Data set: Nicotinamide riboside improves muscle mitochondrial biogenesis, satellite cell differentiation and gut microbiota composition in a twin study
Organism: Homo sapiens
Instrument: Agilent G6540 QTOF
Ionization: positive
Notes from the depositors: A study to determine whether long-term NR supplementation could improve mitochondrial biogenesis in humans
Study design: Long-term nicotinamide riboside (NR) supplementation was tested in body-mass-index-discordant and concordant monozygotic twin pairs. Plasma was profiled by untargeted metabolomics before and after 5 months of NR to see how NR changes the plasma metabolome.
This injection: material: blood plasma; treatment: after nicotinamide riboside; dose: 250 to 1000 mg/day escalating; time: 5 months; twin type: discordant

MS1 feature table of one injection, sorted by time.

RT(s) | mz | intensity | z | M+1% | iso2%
164 | 114.091 | 4.1e2 | - | - | -
164 | 115.086 | 4.1e2 | - | - | -
164 | 682.357 | 1.9e3 | 1 | 52 | -
164 | 192.102 | 1.0e3 | - | - | -
164 | 309.299 | 6.1e2 | - | - | -
164 | 672.526 | 4.7e2 | - | - | -
164 | 150.128 | 4.1e2 | - | - | -
165 | 213.197 | 6.3e2 | - | - | -
165 | 131.162 | 6.2e2 | - | - | -
165 | 195.146 | 5.0e2 | - | - | -
165 | 665.459 | 3.9e2 | - | - | -
166 | 282.278 | 7.6e2 | - | - | -
166 | 391.284 | 6.5e2 | - | - | -
166 | 289.292 | 5.5e2 | - | - | -
166 | 153.102 | 4.6e2 | - | - | -
167 | 59.060 | 5.5e2 | - | - | -
167 | 290.283 | 5.1e2 | - | - | -
167 | 251.183 | 4.5e2 | - | - | -
167 | 528.433 | 4.2e2 | - | - | -
167 | 141.103 | 4.1e2 | - | - | -
167 | 425.367 | 9.3e2 | - | - | -
167 | 351.332 | 6.9e2 | - | - | -
167 | 309.294 | 6.6e2 | - | - | -
167 | 364.195 | 5.9e2 | - | - | -
167 | 224.128 | 5.9e2 | - | - | -
167 | 318.192 | 4.9e2 | - | - | -
167 | 274.015 | 4.6e2 | - | - | -
168 | 490.206 | 1.2e3 | 1 | 32 | -
168 | 571.461 | 9.8e2 | - | - | -
168 | 512.188 | 7.4e2 | - | - | -
168 | 172.097 | 4.6e2 | - | - | -
169 | 364.341 | 1.6e3 | 1 | 35 | -
169 | 90.935 | 6.4e2 | - | - | -
169 | 280.237 | 6.0e2 | - | - | -
169 | 157.133 | 5.6e2 | - | - | -
169 | 123.055 | 5.2e2 | - | - | -
169 | 171.149 | 4.7e2 | - | - | -
169 | 142.097 | 4.3e2 | - | - | -
169 | 158.118 | 2.3e3 | 1 | 13 | -
169 | 239.149 | 1.0e3 | - | - | -
169 | 279.160 | 4.9e2 | - | - | -
169 | 626.521 | 4.9e2 | - | - | -
169 | 181.168 | 4.6e2 | - | - | -
170 | 351.327 | 6.9e2 | - | - | -
170 | 210.160 | 5.6e2 | - | - | -
170 | 364.305 | 4.9e2 | - | - | -
170 | 909.544 | 1.6e3 | 1 | 61 | 20
170 | 312.156 | 5.8e2 | - | - | -
170 | 385.351 | 4.9e2 | - | - | -
170 | 887.564 | 4.8e2 | - | - | -
170 | 265.115 | 4.3e2 | - | - | -
170 | 252.205 | 4.2e2 | - | - | -
170 | 334.137 | 4.0e2 | - | - | -
171 | 625.518 | 8.1e2 | - | - | -
171 | 931.528 | 5.7e2 | 1 | 56 | -
171 | 907.528 | 3.9e2 | - | - | -
172 | 272.233 | 7.0e2 | - | - | -
172 | 257.224 | 6.3e2 | - | - | -
172 | 181.134 | 5.3e2 | - | - | -
172 | 672.525 | 4.1e2 | - | - | -
172 | 366.368 | 3.8e2 | - | - | -
173 | 363.311 | 6.7e2 | - | - | -
173 | 173.128 | 5.7e2 | - | - | -
173 | 309.299 | 4.0e2 | - | - | -
173 | 180.102 | 6.7e2 | - | - | -
173 | 396.356 | 4.9e2 | - | - | -
173 | 124.039 | 3.9e2 | - | - | -
174 | 194.118 | 2.0e3 | - | - | -
174 | 162.127 | 5.8e2 | - | - | -
174 | 406.329 | 3.9e2 | - | - | -
175 | 398.374 | 4.5e2 | - | - | -
175 | 181.168 | 4.1e2 | - | - | -
175 | 166.086 | 7.2e2 | - | - | -
175 | 242.222 | 6.6e2 | - | - | -
175 | 365.344 | 4.5e2 | - | - | -
176 | 409.372 | 1.0e3 | - | - | -
176 | 428.383 | 9.2e2 | - | - | -
176 | 333.300 | 9.1e2 | - | - | -
176 | 319.285 | 5.8e2 | - | - | -
177 | 599.498 | 1.0e3 | - | - | -
177 | 300.202 | 6.4e2 | - | - | -
177 | 426.208 | 6.4e2 | - | - | -
177 | 309.295 | 5.3e2 | - | - | -
177 | 213.196 | 4.8e2 | - | - | -
177 | 210.163 | 4.2e2 | - | - | -
177 | 422.345 | 4.0e2 | - | - | -
177 | 222.110 | 3.9e2 | - | - | -
177 | 223.217 | 3.9e2 | - | - | -
177 | 599.505 | 9.5e2 | - | - | -
177 | 382.377 | 9.1e2 | - | - | -
177 | 881.516 | 6.8e2 | - | - | -
177 | 391.341 | 6.0e2 | - | - | -
177 | 195.185 | 4.4e2 | - | - | -
177 | 133.080 | 4.2e2 | - | - | -
178 | 372.273 | 5.3e2 | - | - | -
178 | 199.181 | 4.8e2 | - | - | -
178 | 708.499 | 4.5e2 | - | - | -
179 | 242.225 | 6.2e2 | - | - | -
179 | 585.477 | 5.6e2 | - | - | -
179 | 114.092 | 5.4e2 | - | - | -
179 | 157.136 | 4.9e2 | - | - | -
179 | 472.372 | 4.3e2 | - | - | -
179 | 408.329 | 4.2e2 | - | - | -
179 | 172.096 | 3.9e2 | - | - | -
180 | 199.129 | 6.9e2 | - | - | -
180 | 257.222 | 5.5e2 | - | - | -
180 | 440.382 | 5.0e2 | - | - | -
180 | 347.315 | 4.5e2 | - | - | -
180 | 364.309 | 4.3e2 | - | - | -
180 | 139.123 | 1.4e3 | - | - | -
180 | 170.129 | 5.1e2 | - | - | -
180 | 385.345 | 5.0e2 | - | - | -
180 | 601.471 | 5.0e2 | - | - | -
181 | 227.174 | 1.6e3 | - | - | -
181 | 244.190 | 1.3e3 | - | - | -
181 | 358.093 | 6.5e2 | - | - | -
181 | 282.280 | 8.7e2 | - | - | -
181 | 119.089 | 8.5e2 | - | - | -
181 | 224.130 | 5.8e2 | - | - | -
181 | 256.175 | 3.8e2 | - | - | -
182 | 156.112 | 5.3e2 | - | - | -
182 | 251.184 | 4.6e2 | - | - | -
183 | 197.129 | 4.2e2 | - | - | -
184 | 243.207 | 7.8e2 | - | - | -
184 | 541.454 | 6.2e2 | - | - | -
184 | 180.104 | 4.6e2 | - | - | -
184 | 381.343 | 4.4e2 | - | - | -
184 | 150.113 | 1.2e3 | - | - | -
184 | 231.170 | 4.6e2 | - | - | -
185 | 158.964 | 7.3e2 | - | - | -
185 | 497.423 | 7.0e2 | - | - | -
185 | 181.133 | 6.5e2 | - | - | -
185 | 222.113 | 5.7e2 | - | - | -
185 | 107.070 | 5.7e2 | - | - | -
185 | 603.534 | 5.3e2 | - | - | -
185 | 454.375 | 4.5e2 | - | - | -
185 | 250.178 | 4.5e2 | - | - | -
185 | 710.207 | 4.0e2 | - | - | -
185 | 160.133 | 3.8e2 | - | - | -
186 | 337.145 | 6.0e2 | - | - | -
186 | 365.346 | 5.7e2 | - | - | -
186 | 243.135 | 4.5e2 | - | - | -
186 | 166.085 | 4.3e2 | - | - | -
186 | 283.175 | 4.2e2 | - | - | -
186 | 601.516 | 4.1e2 | - | - | -
186 | 227.176 | 1.1e3 | - | - | -
186 | 212.143 | 1.1e3 | - | - | -
186 | 382.380 | 7.1e2 | - | - | -
186 | 565.567 | 7.0e2 | - | - | -
186 | 272.233 | 5.3e2 | - | - | -
187 | 658.512 | 1.1e3 | 1 | 46 | -
187 | 227.170 | 8.3e2 | - | - | -
187 | 111.091 | 6.0e2 | - | - | -
187 | 679.513 | 5.4e2 | - | - | -
187 | 265.117 | 4.5e2 | - | - | -
187 | 127.934 | 4.1e2 | - | - | -
187 | 229.196 | 4.0e2 | - | - | -
187 | 234.220 | 3.9e2 | - | - | -
188 | 86.908 | 2.2e3 | - | - | -
188 | 114.062 | 7.5e2 | - | - | -
188 | 156.114 | 5.4e2 | - | - | -
188 | 89.059 | 4.2e2 | - | - | -
188 | 398.372 | 3.9e2 | - | - | -
188 | 336.315 | 9.9e2 | - | - | -
188 | 125.937 | 9.1e2 | - | - | -
188 | 226.180 | 7.8e2 | - | - | -
189 | 337.140 | 7.2e2 | - | - | -
189 | 615.487 | 6.6e2 | - | - | -
189 | 136.050 | 5.4e2 | - | - | -
189 | 298.114 | 4.9e2 | - | - | -
189 | 172.098 | 4.9e2 | - | - | -
189 | 394.316 | 4.8e2 | - | - | -
189 | 395.356 | 1.3e3 | - | - | -
189 | 664.457 | 1.1e3 | - | - | -
189 | 195.186 | 5.2e2 | - | - | -
189 | 155.117 | 5.0e2 | - | - | -
189 | 428.382 | 5.0e2 | - | - | -
189 | 139.050 | 4.2e2 | - | - | -
189 | 385.351 | 4.0e2 | - | - | -
190 | 123.055 | 6.9e2 | - | - | -
190 | 565.561 | 5.2e2 | 1 | 60 | -
191 | 557.444 | 7.6e2 | - | - | -
191 | 363.309 | 7.3e2 | - | - | -
191 | 378.324 | 7.0e2 | - | - | -
191 | 109.076 | 6.5e2 | - | - | -
191 | 333.298 | 6.4e2 | - | - | -
191 | 193.143 | 6.9e2 | - | - | -
191 | 309.297 | 5.0e2 | - | - | -
191 | 206.189 | 4.7e2 | - | - | -
192 | 203.063 | 7.1e2 | - | - | -
192 | 351.330 | 6.0e2 | - | - | -
192 | 224.132 | 4.2e2 | - | - | -
192 | 60.081 | 6.0e2 | - | - | -
192 | 133.077 | 4.2e2 | - | - | -
193 | 239.149 | 7.8e2 | - | - | -
193 | 158.963 | 7.0e2 | - | - | -
193 | 181.132 | 4.4e2 | - | - | -
194 | 158.154 | 7.6e2 | - | - | -
194 | 572.459 | 4.6e2 | - | - | -
194 | 311.315 | 9.6e2 | - | - | -
194 | 454.369 | 5.4e2 | - | - | -
194 | 257.221 | 5.3e2 | - | - | -
195 | 351.326 | 8.9e2 | - | - | -
195 | 312.322 | 7.6e2 | - | - | -
195 | 227.155 | 6.6e2 | - | - | -
195 | 242.221 | 6.0e2 | - | - | -
195 | 708.494 | 3.9e2 | - | - | -
195 | 190.912 | 1.4e3 | - | - | -
195 | 281.090 | 8.7e2 | - | - | -
195 | 541.447 | 4.8e2 | - | - | -
196 | 701.409 | 1.5e3 | - | - | -
196 | 358.834 | 1.2e3 | - | - | -
196 | 439.381 | 1.2e3 | - | - | -
196 | 422.303 | 1.1e3 | - | - | -
196 | 526.756 | 9.1e2 | - | - | -
196 | 212.142 | 5.8e2 | - | - | -
196 | 237.232 | 5.4e2 | - | - | -
196 | 466.293 | 5.1e2 | - | - | -
196 | 234.222 | 3.8e2 | - | - | -
197 | 266.152 | 1.0e3 | - | - | -
197 | 376.297 | 8.7e2 | - | - | -
197 | 462.764 | 7.2e2 | - | - | -
197 | 862.601 | 7.1e2 | - | - | -
197 | 208.135 | 4.0e2 | - | - | -
197 | 460.767 | 2.2e3 | - | - | -
197 | 189.053 | 1.3e3 | - | - | -
198 | 1130.455 | 2.3e3 | - | - | -
198 | 546.727 | 1.1e3 | - | - | -
198 | 376.806 | 9.4e2 | - | - | -
198 | 1258.397 | 8.7e2 | 1 | 76 | 47
198 | 233.078 | 7.4e2 | - | - | -
198 | 265.132 | 5.5e2 | - | - | -
198 | 224.127 | 5.3e2 | - | - | -
198 | 1136.450 | 5.0e2 | - | - | -
198 | 1088.484 | 4.8e2 | - | - | -
198 | 213.196 | 4.6e2 | - | - | -
199 | 1046.497 | 2.3e3 | 1 | 54 | -
199 | 80.993 | 1.4e3 | - | - | -
199 | 966.530 | 1.2e3 | - | - | -
199 | 1383.339 | 8.1e2 | - | - | -
199 | 1175.434 | 7.8e2 | - | - | -
199 | 1299.379 | 7.7e2 | - | - | -
199 | 714.649 | 7.5e2 | - | - | -
199 | 504.337 | 7.4e2 | - | - | -
199 | 630.685 | 6.1e2 | - | - | -
199 | 1555.258 | 6.1e2 | - | - | -
199 | 372.260 | 5.5e2 | - | - | -
199 | 1472.294 | 4.8e2 | - | - | -
199 | 1172.433 | 4.7e2 | - | - | -
199 | 1216.416 | 2.3e3 | 1 | 39 | 52
199 | 1214.415 | 1.9e3 | 1 | 62 | -
199 | 1466.297 | 1.0e3 | - | - | -
199 | 445.289 | 1.0e3 | - | - | -
199 | 965.530 | 9.5e2 | - | - | -
199 | 1509.277 | 6.1e2 | 1 | 109 | -
199 | 605.399 | 5.4e2 | - | - | -
200 | 1300.377 | 2.2e3 | 1 | 56 | 54
200 | 628.689 | 2.2e3 | - | - | -
200 | 1384.340 | 2.0e3 | 1 | 49 | 60
200 | 489.316 | 9.8e2 | 1 | 45 | -
200 | 1006.510 | 7.1e2 | 1 | 77 | -
200 | 1425.324 | 6.4e2 | 1 | 92 | 106
200 | 1341.365 | 5.5e2 | - | - | -
200 | 837.584 | 5.3e2 | - | - | -
200 | 1512.271 | 5.1e2 | - | - | -
200 | 923.556 | 4.2e2 | - | - | -
200 | 1052.488 | 4.2e2 | - | - | -
200 | 1131.955 | 4.0e2 | 1 | 112 | -
200 | 374.808 | 2.3e3 | - | - | -
200 | 1298.378 | 1.8e3 | - | - | -
200 | 1552.261 | 1.4e3 | 1 | 49 | 76
200 | 1382.340 | 1.1e3 | - | - | -
200 | 429.297 | 1.1e3 | - | - | -
200 | 1174.433 | 1.1e3 | - | - | -
200 | 473.323 | 9.8e2 | 1 | 32 | -
200 | 385.270 | 9.7e2 | - | - | -
200 | 517.349 | 9.6e2 | 1 | 29 | -
200 | 1089.474 | 9.0e2 | 1 | 87 | 63
200 | 1342.360 | 8.4e2 | 1 | 85 | 38
200 | 1550.255 | 8.1e2 | 1 | 76 | -
200 | 1341.348 | 5.5e2 | - | - | -
200 | 1593.237 | 4.3e2 | 1 | 119 | -
200 | 1383.839 | 4.2e2 | - | - | -
201 | 503.334 | 2.0e3 | - | - | -
201 | 1468.299 | 1.6e3 | 1 | 52 | 66
201 | 547.359 | 1.4e3 | 1 | 44 | -
201 | 882.569 | 1.2e3 | - | - | -
201 | 1131.456 | 1.1e3 | - | - | -
201 | 591.384 | 1.1e3 | - | - | -
201 | 401.266 | 9.6e2 | 1 | 40 | -
201 | 920.555 | 8.4e2 | - | - | -
201 | 294.844 | 6.2e2 | - | - | -
201 | 621.396 | 5.5e2 | - | - | -
201 | 1468.792 | 4.1e2 | 2 | 200 | -
201 | 711.655 | 3.9e2 | - | - | -
202 | 196.074 | 2.1e3 | - | - | -
202 | 445.293 | 1.1e3 | - | - | -
202 | 1005.518 | 8.6e2 | - | - | -
202 | 1257.397 | 7.2e2 | - | - | -
202 | 922.555 | 6.5e2 | - | - | -
202 | 561.376 | 6.2e2 | - | - | -
202 | 277.104 | 4.8e2 | - | - | -
202 | 1556.255 | 4.5e2 | - | - | -
202 | 1256.394 | 4.5e2 | - | - | -
202 | 1215.925 | 3.9e2 | - | - | -
202 | 371.254 | 1.8e3 | - | - | -
202 | 575.490 | 8.2e2 | 1 | 32 | -
202 | 795.618 | 6.6e2 | - | - | -
203 | 533.344 | 9.1e2 | - | - | -
203 | 635.411 | 5.8e2 | - | - | -
203 | 577.371 | 6.8e2 | - | - | -
203 | 203.065 | 5.1e2 | - | - | -
203 | 234.222 | 5.0e2 | - | - | -
204 | 701.404 | 7.3e2 | - | - | -
205 | 880.499 | 1.7e3 | - | - | -
205 | 882.496 | 1.3e3 | - | - | -
205 | 903.424 | 1.1e3 | - | - | -
205 | 905.421 | 1.1e3 | - | - | -
205 | 884.492 | 8.0e2 | - | - | -
205 | 395.356 | 7.2e2 | - | - | -
205 | 941.289 | 6.4e2 | - | - | -
205 | 947.283 | 5.3e2 | - | - | -
205 | 409.370 | 5.2e2 | - | - | -
205 | 425.364 | 5.2e2 | - | - | -
205 | 907.418 | 5.1e2 | - | - | -
205 | 1227.877 | 4.1e2 | - | - | -
205 | 856.211 | 4.0e2 | - | - | -
205 | 1010.072 | 2.0e3 | - | - | -
205 | 859.570 | 1.5e3 | - | - | -
205 | 819.711 | 1.4e3 | - | - | -
205 | 1012.068 | 1.3e3 | - | - | -
205 | 861.569 | 1.3e3 | - | - | -
205 | 857.571 | 1.3e3 | - | - | -
205 | 166.087 | 1.1e3 | - | - | -
205 | 708.349 | 1.1e3 | - | - | -
205 | 815.717 | 1.1e3 | - | - | -
205 | 901.430 | 1.0e3 | - | - | -
205 | 796.782 | 1.0e3 | - | - | -
205 | 966.217 | 1.0e3 | - | - | -
205 | 989.144 | 1.0e3 | - | - | -
205 | 821.709 | 1.0e3 | - | - | -
205 | 784.280 | 9.7e2 | - | - | -
205 | 964.216 | 9.1e2 | - | - | -
205 | 798.780 | 9.1e2 | - | - | -
205 | 924.355 | 8.8e2 | - | - | -
205 | 712.345 | 8.2e2 | - | - | -
205 | 987.145 | 7.9e2 | - | - | -
205 | 1002.086 | 7.8e2 | - | - | -
205 | 985.147 | 7.6e2 | - | - | -
205 | 706.352 | 7.4e2 | - | - | -
205 | 991.141 | 6.1e2 | - | - | -
205 | 970.206 | 5.5e2 | - | - | -
205 | 1229.870 | 5.1e2 | - | - | -
205 | 114.066 | 5.0e2 | - | - | -
205 | 823.706 | 4.4e2 | - | - | -
206 | 188.826 | 2.3e3 | - | - | -
206 | 376.296 | 2.2e3 | - | - | -
206 | 338.688 | 2.2e3 | - | - | -
206 | 560.485 | 1.6e3 | - | - | -
206 | 264.756 | 1.5e3 | - | - | -
206 | 412.620 | 1.5e3 | - | - | -
206 | 1004.079 | 1.4e3 | - | - | -
206 | 562.483 | 1.2e3 | - | - | -
206 | 710.348 | 1.2e3 | - | - | -
206 | 558.488 | 1.2e3 | - | - | -
206 | 488.550 | 1.2e3 | - | - | -
206 | 922.358 | 1.1e3 | - | - | -
206 | 634.417 | 1.1e3 | - | - | -
206 | 195.120 | 9.4e2 | - | - | -
206 | 782.288 | 9.2e2 | - | - | -
206 | 632.420 | 8.8e2 | - | - | -
206 | 522.180 | 7.7e2 | - | - | -
206 | 945.288 | 7.6e2 | - | - | -
206 | 786.276 | 7.6e2 | - | - | -
206 | 482.559 | 7.4e2 | - | - | -
206 | 564.478 | 6.5e2 | - | - | -
206 | 408.624 | 6.5e2 | - | - | -
206 | 432.310 | 6.4e2 | - | - | -
206 | 638.413 | 6.3e2 | - | - | -
206 | 478.208 | 6.2e2 | - | - | -
206 | 983.150 | 6.1e2 | - | - | -
206 | 520.342 | 5.4e2 | - | - | -
206 | 659.512 | 5.2e2 | - | - | -
206 | 788.277 | 4.9e2 | - | - | -
206 | 486.553 | 1.7e3 | - | - | -
206 | 484.556 | 1.7e3 | - | - | -
206 | 410.622 | 1.5e3 | - | - | -
206 | 340.685 | 8.6e2 | - | - | -
206 | 636.415 | 7.5e2 | - | - | -
206 | 91.966 | 5.6e2 | - | - | -
206 | 943.294 | 5.2e2 | - | - | -
206 | 760.581 | 4.5e2 | - | - | -
207 | 334.693 | 2.1e3 | - | - | -
207 | 191.055 | 8.1e2 | - | - | -
207 | 322.283 | 4.0e2 | - | - | -
208 | 556.493 | 4.6e2 | - | - | -
208 | 334.308 | 4.3e2 | - | - | -
208 | 71.037 | 5.8e2 | - | - | -
210 | 470.573 | 4.1e2 | - | - | -
211 | 464.192 | 7.9e2 | - | - | -
